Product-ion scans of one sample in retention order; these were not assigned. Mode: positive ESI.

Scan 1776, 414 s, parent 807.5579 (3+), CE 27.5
Very strong: 184.074
Strong: 309.280
Medium: 185.077 186.078 287.656 310.282 393.535 695.433 983.062 1651.883 1724.980 1833.274 1967.297 1967.869
Weak: 194.458 198.375 248.505 325.072

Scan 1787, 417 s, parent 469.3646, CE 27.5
Very strong: 469.367
Medium: 91.952
Weak: 56.037 56.052 114.975 213.033 234.981 307.156 440.773

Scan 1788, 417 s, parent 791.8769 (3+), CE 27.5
Very strong: 309.279
Medium: 184.073 232.633 310.283 389.761 479.854 689.336 2252.256
Weak: 163.340 223.167 231.311

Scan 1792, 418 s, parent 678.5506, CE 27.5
Very strong: 184.074
Medium: 185.077 186.079
Weak: 86.097 91.950 187.081 616.174

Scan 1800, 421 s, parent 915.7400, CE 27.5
Very strong: 91.953
Strong: 89.060 133.086 309.281 381.389 416.951 469.367
Medium: 93.906 107.031 752.438

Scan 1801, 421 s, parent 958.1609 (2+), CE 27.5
Very strong: 309.279
Strong: 133.086
Medium: 134.317 140.606 145.437

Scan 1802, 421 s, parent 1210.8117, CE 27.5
Very strong: 259.170
Medium: 203.107
Weak: 91.949 91.955 114.948 120.921 217.160 219.175 259.198 415.176 471.238 534.921 919.704 994.719

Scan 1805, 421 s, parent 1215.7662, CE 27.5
Very strong: 1215.773
Medium: 91.954
Weak: 91.947 110.114 135.086 661.423 937.573 1142.454

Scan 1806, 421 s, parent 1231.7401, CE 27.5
Very strong: 1231.757
Strong: 91.950
Medium: 96.882 200.074 313.799 405.781 411.005 441.254 533.997 592.899 681.954

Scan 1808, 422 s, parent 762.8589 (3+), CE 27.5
Very strong: 309.280
Strong: 481.234
Medium: 184.073 231.637 310.283 326.990 1923.429 2207.800
Weak: 170.573 219.330 324.160 327.997

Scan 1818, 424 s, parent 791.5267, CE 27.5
Very strong: 540.477
Strong: 664.471
Medium: 60.052 86.097 91.950 91.955 107.943 146.982 309.278 427.308 512.111 570.495 723.542
Weak: 62.906 62.930

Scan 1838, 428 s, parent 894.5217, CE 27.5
Very strong: 643.469
Strong: 86.097 91.950 146.982 767.457
Medium: 319.104 826.532

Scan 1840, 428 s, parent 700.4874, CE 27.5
Very strong: 146.982
Strong: 86.097 91.952 184.075 495.443 517.423
Medium: 68.982 95.012 274.799 434.678 505.922 571.648

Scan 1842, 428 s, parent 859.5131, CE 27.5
Very strong: 540.477 664.468
Strong: 91.953
Medium: 86.097 146.982 184.074 284.320 723.537

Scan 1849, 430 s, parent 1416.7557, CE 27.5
Very strong: 1087.689
Strong: 352.062
Medium: 155.148 327.074 708.103 1136.870

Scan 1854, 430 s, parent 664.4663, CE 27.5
Very strong: 540.475
Strong: 91.948 91.954 146.982
Medium: 56.003 515.714 629.065 629.886

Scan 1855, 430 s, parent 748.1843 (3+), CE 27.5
Very strong: 309.279
Strong: 184.074
Medium: 310.283 754.395 1337.807 1348.105
Weak: 164.644 177.112 190.784 754.996

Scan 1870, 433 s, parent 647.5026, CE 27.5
Very strong: 81.070 91.055 91.954 93.070 95.086 105.070 119.086 203.181
Strong: 57.041 67.055 79.054 121.101 131.086 133.102 344.125 359.844

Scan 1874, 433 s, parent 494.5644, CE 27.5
Very strong: 494.567
Medium: 54.952 91.954
Weak: 113.044 124.147

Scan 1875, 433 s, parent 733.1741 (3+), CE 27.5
Very strong: 309.279
Medium: 184.073 260.795 310.282 965.896 1056.399 1282.667 1435.556 1469.556 2170.586
Weak: 215.415 280.285

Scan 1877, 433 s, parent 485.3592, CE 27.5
Very strong: 485.360
Strong: 91.953
Medium: 100.864 113.119 116.886 157.202

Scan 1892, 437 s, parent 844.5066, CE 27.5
Very strong: 593.456
Strong: 86.097 146.982
Medium: 65.939 91.953 184.074 571.476 717.450 776.517
Weak: 81.070 87.025 91.948 285.242 319.819 333.960 489.238 547.205 686.359 736.635

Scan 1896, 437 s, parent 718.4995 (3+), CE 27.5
Very strong: 309.279
Medium: 151.341 207.791 234.470 310.284 321.097 411.064 635.416 688.001 751.284

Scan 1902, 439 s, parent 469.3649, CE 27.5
Very strong: 91.950 469.366
Medium: 62.375 64.116 159.544 164.268 380.761

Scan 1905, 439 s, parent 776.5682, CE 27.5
Very strong: 146.982 593.456
Strong: 86.097 184.074
Medium: 185.078 285.243 489.239 571.473 717.450
Weak: 57.070 65.939 67.055 69.070 71.073 71.086 81.070 85.101 91.054 91.948 91.954 95.086 119.086 135.118 186.079 188.010 203.180 593.358 593.555

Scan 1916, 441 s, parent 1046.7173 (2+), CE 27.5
Very strong: 309.280
Medium: 154.918 184.098 197.084 243.395 310.283 569.344 669.488 1262.137 1556.550

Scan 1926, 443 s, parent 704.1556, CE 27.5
Very strong: 184.074
Medium: 185.078
Weak: 86.097 89.060 91.950 104.107 133.087 186.078 309.280

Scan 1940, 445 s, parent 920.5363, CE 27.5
Very strong: 669.488
Strong: 146.982
Medium: 86.097 793.481 852.556
Weak: 67.055 81.070 89.060 91.054 91.953 95.086 119.086 121.102 123.118 131.086 133.102 147.117 203.181 276.103 319.277 322.949 361.274 436.506 489.238 560.620 647.509 890.192

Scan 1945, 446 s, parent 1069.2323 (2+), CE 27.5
Very strong: 309.279
Medium: 151.083 162.366 177.113 249.655 263.541 310.282 426.080 787.819 972.101 1976.441 2029.034

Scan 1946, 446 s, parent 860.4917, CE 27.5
Very strong: 91.952 619.473
Strong: 86.097 146.982
Medium: 71.073 231.175 234.293 481.533 743.466

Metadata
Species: Mus musculus
Instrument: Thermo Q Exactive Orbitrap
Study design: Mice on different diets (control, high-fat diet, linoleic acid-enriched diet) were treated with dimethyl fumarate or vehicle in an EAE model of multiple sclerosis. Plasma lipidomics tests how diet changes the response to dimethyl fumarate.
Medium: high-fat diet
Material: blood plasma
Treatment: vehicle
This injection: diet: HFD; sample source: Plasma
Study: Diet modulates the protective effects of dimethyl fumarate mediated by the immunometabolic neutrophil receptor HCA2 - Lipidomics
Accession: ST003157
